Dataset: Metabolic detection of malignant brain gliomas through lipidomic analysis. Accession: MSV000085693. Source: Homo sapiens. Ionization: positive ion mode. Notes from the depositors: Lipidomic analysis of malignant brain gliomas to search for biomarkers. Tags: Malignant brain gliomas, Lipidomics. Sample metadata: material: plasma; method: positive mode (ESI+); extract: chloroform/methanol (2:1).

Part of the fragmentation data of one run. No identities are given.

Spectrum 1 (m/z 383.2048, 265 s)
mass <- c(59.061, 103.076, 281.137, 383.205)
intensity <- c(28, 12, 6, 100)

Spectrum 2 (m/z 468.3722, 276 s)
mass <- c(59.061, 150.159, 151.075, 382.775, 410.321, 428.497, 465.899, 466.387)
intensity <- c(100, 4, 22, 5, 15, 4, 4, 5)

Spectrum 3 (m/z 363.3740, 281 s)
mass <- c(59.061, 60.952, 92.091, 129.019, 138.076, 185.082, 271.202, 363.374)
intensity <- c(4, 4, 10, 7, 4, 4, 4, 100)

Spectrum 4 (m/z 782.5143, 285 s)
mass <- c(83.875, 102.128, 217.158, 219.175, 260.165, 325.102, 346.176, 364.421, 441.435, 466.064, 494.455, 564.341, 583.689, 599.445, 627.747, 738.042, 751.289)
intensity <- c(5, 32, 9, 100, 47, 5, 21, 5, 5, 5, 5, 8, 6, 5, 5, 6, 5)

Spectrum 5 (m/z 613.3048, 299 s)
mass <- c(57.071, 102.129, 124.938, 142.948, 161.993, 327.254, 350.294, 461.762, 493.350, 598.008)
intensity <- c(5, 9, 6, 100, 4, 8, 5, 5, 25, 5)

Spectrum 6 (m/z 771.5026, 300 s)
mass <- c(57.071, 127.112, 216.098, 266.281, 301.142, 327.253, 493.351, 494.354, 521.239)
intensity <- c(9, 6, 7, 7, 56, 23, 100, 12, 7)

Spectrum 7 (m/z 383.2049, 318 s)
mass <- c(59.061, 81.889, 85.054, 103.076, 115.061, 194.013, 383.206)
intensity <- c(12, 6, 5, 10, 6, 6, 100)

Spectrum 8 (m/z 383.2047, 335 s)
mass <- c(55.068, 59.061, 92.092, 103.076, 231.954, 267.115, 383.205)
intensity <- c(6, 16, 12, 8, 8, 7, 100)

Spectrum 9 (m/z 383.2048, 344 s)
mass <- c(59.061, 79.086, 92.084, 103.076, 123.131, 155.991, 327.142, 374.402, 383.205)
intensity <- c(11, 6, 10, 11, 6, 6, 9, 7, 100)

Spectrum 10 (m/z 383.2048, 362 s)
mass <- c(59.061, 60.923, 75.108, 103.076, 121.899, 133.836, 383.204)
intensity <- c(11, 4, 4, 10, 6, 5, 100)

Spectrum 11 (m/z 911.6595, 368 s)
mass <- c(127.112, 301.140, 355.284, 413.267, 414.270, 521.382, 522.391)
intensity <- c(6, 13, 5, 100, 6, 93, 13)

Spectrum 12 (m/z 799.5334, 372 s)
mass <- c(57.071, 86.097, 92.085, 92.887, 184.074, 297.072, 301.142, 355.286, 377.266, 394.837, 521.384, 522.387)
intensity <- c(5, 8, 8, 6, 92, 6, 72, 13, 9, 6, 100, 22)

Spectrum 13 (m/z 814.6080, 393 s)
mass <- c(86.097, 125.000, 184.074, 756.555)
intensity <- c(14, 8, 100, 14)

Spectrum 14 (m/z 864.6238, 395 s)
mass <- c(86.097, 125.000, 184.074, 806.573, 807.569)
intensity <- c(19, 12, 100, 16, 4)

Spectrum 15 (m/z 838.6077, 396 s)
mass <- c(86.097, 125.000, 184.074, 780.553)
intensity <- c(20, 9, 100, 14)

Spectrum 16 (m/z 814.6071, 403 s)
mass <- c(86.097, 125.000, 184.074, 756.545)
intensity <- c(19, 10, 100, 11)

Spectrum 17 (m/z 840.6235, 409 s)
mass <- c(86.097, 125.000, 184.074, 782.570)
intensity <- c(17, 9, 100, 16)

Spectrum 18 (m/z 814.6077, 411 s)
mass <- c(86.097, 125.001, 184.074, 756.556)
intensity <- c(15, 7, 100, 14)

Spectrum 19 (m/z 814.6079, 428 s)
mass <- c(86.097, 125.000, 184.074, 756.556)
intensity <- c(16, 9, 100, 16)

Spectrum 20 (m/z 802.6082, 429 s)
mass <- c(86.097, 125.000, 184.074, 413.266, 744.555)
intensity <- c(16, 10, 100, 8, 16)

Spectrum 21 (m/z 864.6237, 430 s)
mass <- c(86.097, 125.000, 184.074, 806.572)
intensity <- c(17, 9, 100, 13)

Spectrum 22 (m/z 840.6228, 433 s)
mass <- c(60.082, 86.097, 125.000, 184.074, 782.573)
intensity <- c(4, 19, 10, 100, 15)

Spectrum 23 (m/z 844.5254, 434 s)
mass <- c(71.074, 86.097, 92.084, 162.956, 163.901, 184.074, 201.251, 216.773, 268.149, 661.465, 720.945, 785.452, 786.447, 844.527)
intensity <- c(19, 100, 13, 63, 5, 20, 6, 4, 6, 8, 6, 63, 8, 68)

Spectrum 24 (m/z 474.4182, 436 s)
mass <- c(59.061, 150.068, 151.076, 191.107, 416.366, 417.369)
intensity <- c(100, 4, 18, 5, 25, 5)

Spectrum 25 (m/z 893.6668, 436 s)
mass <- c(86.097, 125.000, 184.074, 806.575, 807.572)
intensity <- c(16, 11, 100, 16, 5)

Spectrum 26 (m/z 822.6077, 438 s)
mass <- c(86.097, 125.000, 184.074, 185.077, 764.563)
intensity <- c(20, 11, 100, 4, 13)

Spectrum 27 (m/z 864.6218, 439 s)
mass <- c(86.097, 125.000, 184.074, 806.571, 807.574)
intensity <- c(17, 9, 100, 16, 5)

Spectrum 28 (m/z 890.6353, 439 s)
mass <- c(86.097, 125.000, 184.074, 832.585, 833.589)
intensity <- c(20, 12, 100, 19, 4)

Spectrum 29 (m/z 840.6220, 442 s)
mass <- c(86.097, 125.000, 184.074, 782.572)
intensity <- c(19, 8, 100, 15)

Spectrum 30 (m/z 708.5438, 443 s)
mass <- c(86.097, 87.100, 125.000, 184.074, 185.077, 186.078)
intensity <- c(20, 4, 11, 100, 23, 12)

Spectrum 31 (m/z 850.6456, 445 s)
mass <- c(86.097, 125.000, 184.074, 792.595)
intensity <- c(16, 11, 100, 16)

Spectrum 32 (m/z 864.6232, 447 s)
mass <- c(86.097, 125.000, 184.074, 264.269, 265.273, 521.512, 806.571, 807.572)
intensity <- c(19, 11, 100, 23, 18, 7, 15, 4)

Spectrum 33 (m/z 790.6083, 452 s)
mass <- c(86.097, 125.000, 184.074, 732.554)
intensity <- c(15, 6, 100, 14)

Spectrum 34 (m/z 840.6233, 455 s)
mass <- c(86.097, 125.000, 184.074, 782.571)
intensity <- c(18, 8, 100, 14)

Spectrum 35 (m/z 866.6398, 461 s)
mass <- c(86.097, 125.000, 184.074, 808.588, 809.584)
intensity <- c(16, 10, 100, 17, 4)

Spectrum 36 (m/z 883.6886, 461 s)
mass <- c(86.097, 125.000, 184.074, 782.571, 783.571)
intensity <- c(17, 9, 100, 16, 5)

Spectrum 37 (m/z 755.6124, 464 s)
mass <- c(60.082, 86.097, 125.000, 184.074)
intensity <- c(4, 20, 12, 100)

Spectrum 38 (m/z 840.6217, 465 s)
mass <- c(86.097, 125.000, 184.074, 782.570)
intensity <- c(16, 8, 100, 12)

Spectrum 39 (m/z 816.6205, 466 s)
mass <- c(86.097, 125.000, 184.074, 758.570)
intensity <- c(15, 10, 100, 15)

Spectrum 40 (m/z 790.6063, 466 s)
mass <- c(86.097, 125.000, 184.074, 649.523, 732.555)
intensity <- c(15, 9, 100, 5, 14)

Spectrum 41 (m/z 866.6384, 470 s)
mass <- c(86.097, 125.000, 184.074, 808.587)
intensity <- c(17, 10, 100, 14)

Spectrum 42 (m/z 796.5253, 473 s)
mass <- c(86.097, 92.091, 125.001, 138.154, 162.956, 184.074, 334.051, 464.748, 678.321, 737.451, 738.459, 796.523)
intensity <- c(100, 16, 8, 7, 87, 79, 6, 7, 7, 56, 9, 98)

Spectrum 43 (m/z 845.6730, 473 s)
mass <- c(86.097, 125.000, 184.074, 758.571)
intensity <- c(16, 8, 100, 14)

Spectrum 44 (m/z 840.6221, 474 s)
mass <- c(86.097, 92.092, 125.000, 184.074, 782.569)
intensity <- c(17, 5, 5, 100, 16)

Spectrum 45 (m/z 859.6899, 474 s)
mass <- c(60.082, 86.097, 125.000, 184.074, 758.569)
intensity <- c(4, 15, 10, 100, 15)

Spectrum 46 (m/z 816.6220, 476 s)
mass <- c(86.097, 125.000, 184.074, 758.571, 759.575)
intensity <- c(17, 8, 100, 17, 4)

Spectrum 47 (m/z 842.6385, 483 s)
mass <- c(86.097, 125.000, 184.074, 784.587)
intensity <- c(17, 9, 100, 14)

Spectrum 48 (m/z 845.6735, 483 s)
mass <- c(60.082, 86.097, 125.000, 184.074, 185.077, 758.570, 786.593)
intensity <- c(4, 16, 8, 100, 11, 8, 6)

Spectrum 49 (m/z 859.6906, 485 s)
mass <- c(86.097, 125.000, 184.074, 758.570)
intensity <- c(17, 8, 100, 11)

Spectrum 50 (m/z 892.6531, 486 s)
mass <- c(86.097, 125.000, 184.074, 834.605, 835.602)
intensity <- c(18, 9, 100, 15, 8)

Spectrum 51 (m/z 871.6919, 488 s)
mass <- c(86.097, 125.000, 184.074, 784.583)
intensity <- c(16, 9, 100, 15)

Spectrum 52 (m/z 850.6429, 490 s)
mass <- c(86.097, 125.000, 184.074, 792.590)
intensity <- c(19, 9, 100, 14)

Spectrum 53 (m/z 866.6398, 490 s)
mass <- c(86.097, 125.000, 184.074, 808.586)
intensity <- c(20, 10, 100, 19)

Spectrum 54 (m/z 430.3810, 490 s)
mass <- c(136.089, 164.083, 165.091, 166.095, 205.122, 430.381)
intensity <- c(5, 34, 100, 8, 9, 56)

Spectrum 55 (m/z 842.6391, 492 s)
mass <- c(86.097, 125.000, 184.074, 784.587)
intensity <- c(16, 10, 100, 15)

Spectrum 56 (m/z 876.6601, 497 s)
mass <- c(86.097, 125.000, 184.074, 818.607)
intensity <- c(18, 9, 100, 11)

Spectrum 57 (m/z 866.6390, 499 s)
mass <- c(86.097, 125.000, 184.074, 808.587, 809.589)
intensity <- c(16, 8, 100, 15, 4)

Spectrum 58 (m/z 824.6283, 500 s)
mass <- c(86.097, 125.000, 184.074, 766.575)
intensity <- c(18, 8, 100, 13)

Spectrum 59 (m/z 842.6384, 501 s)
mass <- c(86.097, 125.000, 184.074, 784.587)
intensity <- c(16, 9, 100, 14)

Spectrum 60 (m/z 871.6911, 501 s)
mass <- c(86.097, 125.000, 184.074, 185.076, 784.587, 785.592)
intensity <- c(16, 9, 100, 4, 17, 4)

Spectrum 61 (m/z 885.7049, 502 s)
mass <- c(86.097, 125.000, 184.074, 784.585)
intensity <- c(14, 9, 100, 19)

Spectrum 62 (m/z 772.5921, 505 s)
mass <- c(60.082, 86.097, 125.000, 184.074, 772.591)
intensity <- c(5, 20, 13, 100, 10)

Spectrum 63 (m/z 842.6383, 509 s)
mass <- c(86.097, 125.000, 184.074, 784.586)
intensity <- c(17, 9, 100, 15)

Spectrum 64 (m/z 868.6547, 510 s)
mass <- c(86.097, 125.000, 184.074, 810.602)
intensity <- c(18, 8, 100, 17)

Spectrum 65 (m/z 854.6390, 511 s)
mass <- c(86.097, 125.000, 184.074, 796.585)
intensity <- c(18, 9, 100, 13)

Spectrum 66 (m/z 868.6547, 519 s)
mass <- c(86.097, 125.000, 184.074, 810.607)
intensity <- c(18, 14, 100, 12)

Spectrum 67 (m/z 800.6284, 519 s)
mass <- c(86.097, 125.000, 184.074, 742.574)
intensity <- c(16, 9, 100, 14)

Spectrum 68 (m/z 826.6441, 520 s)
mass <- c(86.097, 125.000, 184.074, 768.591)
intensity <- c(17, 8, 100, 15)

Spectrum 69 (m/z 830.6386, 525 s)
mass <- c(86.097, 125.000, 184.074, 772.591)
intensity <- c(18, 8, 100, 13)

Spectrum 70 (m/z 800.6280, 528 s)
mass <- c(86.097, 125.000, 184.074, 185.078, 742.576)
intensity <- c(18, 9, 100, 6, 11)

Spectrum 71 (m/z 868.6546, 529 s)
mass <- c(86.097, 125.000, 184.074, 810.602, 811.603)
intensity <- c(17, 11, 100, 17, 5)

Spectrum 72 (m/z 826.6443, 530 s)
mass <- c(86.097, 125.000, 184.074, 768.594)
intensity <- c(17, 10, 100, 15)

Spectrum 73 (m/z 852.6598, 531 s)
mass <- c(86.097, 125.000, 184.074, 794.609)
intensity <- c(17, 10, 100, 16)

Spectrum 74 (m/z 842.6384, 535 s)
mass <- c(86.097, 184.074, 784.587)
intensity <- c(16, 100, 12)
